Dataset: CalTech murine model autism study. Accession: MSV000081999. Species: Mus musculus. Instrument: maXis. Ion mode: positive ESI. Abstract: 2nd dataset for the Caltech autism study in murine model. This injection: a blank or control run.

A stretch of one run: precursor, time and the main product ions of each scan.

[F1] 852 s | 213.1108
"213.1104","100"
"195.1253","11"
"133.9319","9"
"130.0848","26"
"84.0800","12"

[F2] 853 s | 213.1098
"213.1099","100"
"154.1664","6"
"135.1150","10"
"131.8906","6"
"130.0867","42"
"95.0038","16"

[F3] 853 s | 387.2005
"387.1975","100"
"385.2537","73"
"384.9407","5"
"384.6682","2"
"381.3171","3"
"365.3390","3"
"361.9180","7"
"350.3631","4"
"341.1883","3"
"339.3456","5"
"304.9802","4"
"299.1553","5"
"278.8071","4"
"276.8491","6"
"225.1010","5"
"216.9845","6"
"216.9200","7"
"198.8839","4"
"190.9010","5"
"155.0689","4"
"140.0664","4"
"80.9498","7"

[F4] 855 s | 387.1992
"387.1972","100"
"385.2582","84"
"385.1783","3"
"360.3622","8"
"348.9610","3"
"341.9669","4"
"341.1962","19"
"326.8788","4"
"319.8994","3"
"296.0477","3"
"284.9929","3"
"260.2171","4"
"219.1208","5"
"216.9270","16"
"151.0157","4"
"116.0538","5"
"90.9744","6"
"80.9467","3"

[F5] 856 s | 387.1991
"387.2015","100"
"385.2542","65"
"384.6982","8"
"384.2846","7"
"369.2312","6"
"347.0236","6"
"346.9831","6"
"345.0030","7"
"344.0060","8"
"343.7656","6"
"343.1981","10"
"342.8867","6"
"342.7635","6"
"341.1899","38"
"339.3470","5"
"324.3045","7"
"321.0827","6"
"318.2500","10"
"304.9742","5"
"298.9309","6"
"295.1962","7"
"285.9159","6"
"218.9216","12"
"214.0987","12"
"195.7980","8"
"135.0015","9"
"117.0891","6"
"80.9485","8"

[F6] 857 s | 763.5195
"763.5208","11"
"761.5899","18"
"760.8795","3"
"760.5828","31"
"706.4799","5"
"706.1674","3"
"706.1309","4"
"559.5155","6"
"226.9581","3"
"185.0771","5"
"184.0736","60"
"102.0720","8"
"101.0705","100"

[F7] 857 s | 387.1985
"387.1996","100"
"385.2594","72"
"379.8119","3"
"342.1997","12"
"341.1960","6"
"340.9601","5"
"321.3125","4"
"317.8900","4"
"301.0131","4"
"298.9878","4"
"282.2900","7"
"265.1306","5"
"249.0857","4"
"247.9980","4"
"226.9803","9"
"220.9267","4"
"216.9186","13"
"204.0736","5"
"165.0344","8"
"160.0287","3"
"154.0616","4"
"152.9982","7"
"134.9973","8"
"107.9671","4"
"90.9789","6"
"82.9450","4"

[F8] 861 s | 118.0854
"118.0859","100"
"85.0388","8"

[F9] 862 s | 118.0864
"118.0876","100"
"117.9810","21"
"116.9721","30"

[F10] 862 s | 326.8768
"286.9111","10"
"284.9970","10"
"284.9102","19"
"279.9073","14"
"268.9445","9"
"264.8958","11"
"263.8885","19"
"262.8949","9"
"261.8937","32"
"253.8901","9"
"252.9106","13"
"246.9800","10"
"245.8811","9"
"244.2679","9"
"243.8864","19"
"235.8958","9"
"233.9000","11"
"230.8864","11"
"226.1111","12"
"220.8700","9"
"213.0881","9"
"192.8706","8"
"158.9615","62"
"151.1515","10"
"116.9719","18"
"115.9664","20"
"101.0655","9"
"90.9765","100"

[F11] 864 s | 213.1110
"213.1122","100"
"169.0822","15"
"153.1192","16"
"130.0867","30"

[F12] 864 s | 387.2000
"387.2007","100"
"385.2581","41"
"385.2011","2"
"383.2430","4"
"348.1776","4"
"343.2152","6"
"342.1734","5"
"341.1867","7"
"339.3015","3"
"320.9684","5"
"270.9748","3"
"218.9288","4"
"217.9296","3"
"217.0471","3"
"216.9287","7"
"150.9337","6"
"125.8418","3"
"115.0144","4"
"90.9776","7"
"87.0436","5"
"80.9477","16"

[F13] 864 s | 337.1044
"337.1053","100"
"335.3071","10"
"335.2129","5"
"335.1723","7"
"303.1376","4"
"295.2063","6"
"294.9855","8"
"270.9927","11"
"270.0147","11"
"236.2124","6"
"207.1117","7"
"202.9924","6"
"190.9088","7"
"184.9779","4"
"173.1328","5"
"140.0650","6"

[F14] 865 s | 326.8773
"325.2033","11"
"305.9384","11"
"303.9207","22"
"288.8367","11"
"286.9856","10"
"284.8815","11"
"281.9051","35"
"279.9083","45"
"263.8891","14"
"261.8968","48"
"258.9739","14"
"258.8539","17"
"251.9239","12"
"251.8971","12"
"249.2215","15"
"245.8764","27"
"242.8701","10"
"238.8789","12"
"232.9034","12"
"229.2312","11"
"228.8945","12"
"216.9261","18"
"203.8924","12"
"193.9980","19"
"190.0536","11"
"189.0608","10"
"158.9640","58"
"90.9758","100"

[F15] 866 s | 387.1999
"387.1978","100"
"385.2591","26"
"385.2007","6"
"368.9533","3"
"341.9254","5"
"341.1707","4"
"339.3441","6"
"270.9524","5"
"259.9241","4"
"250.0076","6"
"245.1110","6"
"219.0962","4"
"216.9231","8"
"216.8519","4"
"215.0895","5"
"203.0786","4"
"184.8851","6"
"170.0256","5"
"105.9912","5"
"104.0414","4"
"95.0171","4"
"80.9479","9"

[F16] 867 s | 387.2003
"387.1974","100"
"385.2475","29"
"384.6855","5"
"384.3261","5"
"348.0667","6"
"344.7642","3"
"342.7696","4"
"341.1984","6"
"339.3401","7"
"273.9682","3"
"269.8572","4"
"260.9572","4"
"252.8549","7"
"230.0124","3"
"228.8755","4"
"218.9202","12"
"216.9241","14"
"216.8685","4"
"203.1966","3"
"199.1477","4"
"196.1157","6"
"184.9759","4"
"161.0475","3"
"148.9346","3"
"130.0478","6"
"90.9752","5"
"80.9457","15"

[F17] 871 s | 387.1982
"387.2014","100"
"385.2910","24"
"385.2550","35"
"385.1945","7"
"347.1882","3"
"342.2065","5"
"341.1908","10"
"340.8659","5"
"339.3356","3"
"320.9954","2"
"320.9613","3"
"318.8773","4"
"307.9503","3"
"304.1309","5"
"297.0308","3"
"294.8989","3"
"283.1482","5"
"273.0467","3"
"218.9154","9"
"216.9128","15"
"184.9823","5"
"184.8892","4"
"133.9697","3"
"124.0837","5"
"90.9661","4"

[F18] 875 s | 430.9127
"429.3415","6"
"429.2837","49"
"429.2295","9"
"429.0663","8"
"428.3098","20"
"428.2692","11"
"428.2178","5"
"388.9285","3"
"384.3579","4"
"362.9280","11"
"320.8640","7"
"294.9421","4"
"294.9001","6"
"254.9758","4"
"252.8739","10"
"252.8384","5"
"228.9608","5"
"227.9590","5"
"226.9540","100"
"184.8845","13"
"174.9888","5"
"169.9853","5"
"164.0099","4"
"158.9649","36"
"158.9387","4"
"108.0721","9"
"90.9777","28"

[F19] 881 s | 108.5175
"106.0144","25"
"100.0147","6"
"99.9447","4"
"98.0135","100"
"97.0105","7"
"96.0093","28"
"89.0066","14"
"87.0048","17"
"85.0597","4"
"78.0004","6"

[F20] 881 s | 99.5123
"98.0078","13"
"97.0100","100"
"92.9505","4"
"88.0045","27"
"87.0042","3"
"78.9963","3"
"74.9369","4"

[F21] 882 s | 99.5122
"98.0069","21"
"97.0096","100"
"96.0093","30"
"91.0101","3"
"89.0030","4"
"88.0047","20"
"87.0046","40"
"74.9372","6"

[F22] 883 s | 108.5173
"105.0147","9"
"99.0841","3"
"98.0138","20"
"97.9590","4"
"97.0087","9"
"96.0091","100"
"95.0091","10"
"94.0103","4"
"90.9471","4"
"87.0038","91"
"86.9633","4"
"86.0046","18"
"84.0042","3"
"82.9937","6"
"77.9966","5"

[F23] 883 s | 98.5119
"97.0098","100"
"96.0689","6"
"96.0094","52"
"95.9734","5"
"95.0140","5"
"88.0249","4"
"88.0056","24"
"87.0033","76"
"86.9757","7"
"86.9394","4"
"86.0028","4"
"77.9992","6"

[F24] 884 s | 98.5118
"97.0096","30"
"96.0094","100"
"95.0123","7"
"90.9482","4"
"88.0032","8"
"87.0036","81"
"86.0283","3"
"77.9988","6"

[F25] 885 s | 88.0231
"86.0059","100"
"82.9928","53"
"77.9983","62"

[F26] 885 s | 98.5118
"97.0092","15"
"96.0099","96"
"90.9452","10"
"88.0225","4"
"88.0026","8"
"87.0041","100"
"86.0071","9"
"77.9986","5"

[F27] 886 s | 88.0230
"86.0060","100"
"82.9971","7"
"77.9956","8"

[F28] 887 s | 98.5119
"97.0096","12"
"96.0089","90"
"95.0116","12"
"90.9459","11"
"87.0041","100"
"86.0082","4"
"78.0003","5"

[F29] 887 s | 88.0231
"88.0247","5"
"86.0064","100"
"77.9990","35"
"77.9192","7"
"76.9987","6"

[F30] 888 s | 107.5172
"105.9361","9"
"104.0179","15"
"102.0183","10"
"99.0114","13"
"98.0179","14"
"97.9509","17"
"96.0032","11"
"95.0993","8"
"95.0106","93"
"86.0049","100"

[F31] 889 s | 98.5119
"97.0114","11"
"96.0093","98"
"95.0117","6"
"90.9478","8"
"87.0041","100"
"86.0064","5"
"77.9978","7"

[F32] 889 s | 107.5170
"105.0140","8"
"104.0205","21"
"99.9508","7"
"98.0100","10"
"97.0104","9"
"96.0080","8"
"95.0121","65"
"87.0626","11"
"87.0033","30"
"86.0064","100"

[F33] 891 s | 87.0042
"87.0039","100"
"84.0165","31"
"82.9946","26"

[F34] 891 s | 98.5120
"97.0105","4"
"96.0094","98"
"95.0114","11"
"90.9467","5"
"88.0049","4"
"87.0040","100"
"86.0075","8"
"77.9995","4"

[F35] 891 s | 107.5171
"104.0140","22"
"98.0123","37"
"95.0120","100"
"88.9535","13"
"87.0023","23"
"86.0058","47"

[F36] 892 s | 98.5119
"97.0094","4"
"96.0089","100"
"90.9465","6"
"87.0038","100"
"86.0068","7"

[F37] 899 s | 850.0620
"850.0529","79"
"833.8112","8"
"812.9515","8"
"809.9954","10"
"809.0386","17"
"808.9779","11"
"808.0009","100"
"791.0095","9"
"724.4753","7"
"720.5743","9"
"675.9808","23"
"608.7806","8"
"563.9680","19"
"523.9521","13"
"322.8802","8"
"320.8917","8"
"299.9263","10"
"298.9126","7"
"268.9319","13"
"263.0001","8"
"257.8024","7"
"255.2408","10"
"248.9173","14"
"245.9404","8"
"236.9677","7"
"228.9336","7"
"95.0605","10"
"84.9595","13"

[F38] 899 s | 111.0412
"108.9583","7"
"106.0123","3"
"105.0140","4"
"99.9477","8"
"98.0114","6"
"97.0099","13"
"96.0095","85"
"95.0119","4"
"90.9479","15"
"88.0056","4"
"87.0041","100"
"77.9993","3"

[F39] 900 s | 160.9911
"158.9667","7"
"153.9574","100"
"148.9777","8"
"146.9612","23"
"145.9625","8"
"145.9465","7"
"137.0751","7"
"136.9453","8"
"135.9470","74"
"131.9754","44"
"128.9498","63"
"125.9557","8"
"122.0754","11"
"117.9379","31"
"115.9750","23"
"114.9704","38"
"113.9640","33"
"113.9370","8"
"108.9576","10"
"107.9812","11"
"107.9450","7"
"100.9409","8"
"99.9340","8"
"97.9682","58"
"96.9419","7"
"90.9473","37"
"89.9427","21"
"74.9329","8"
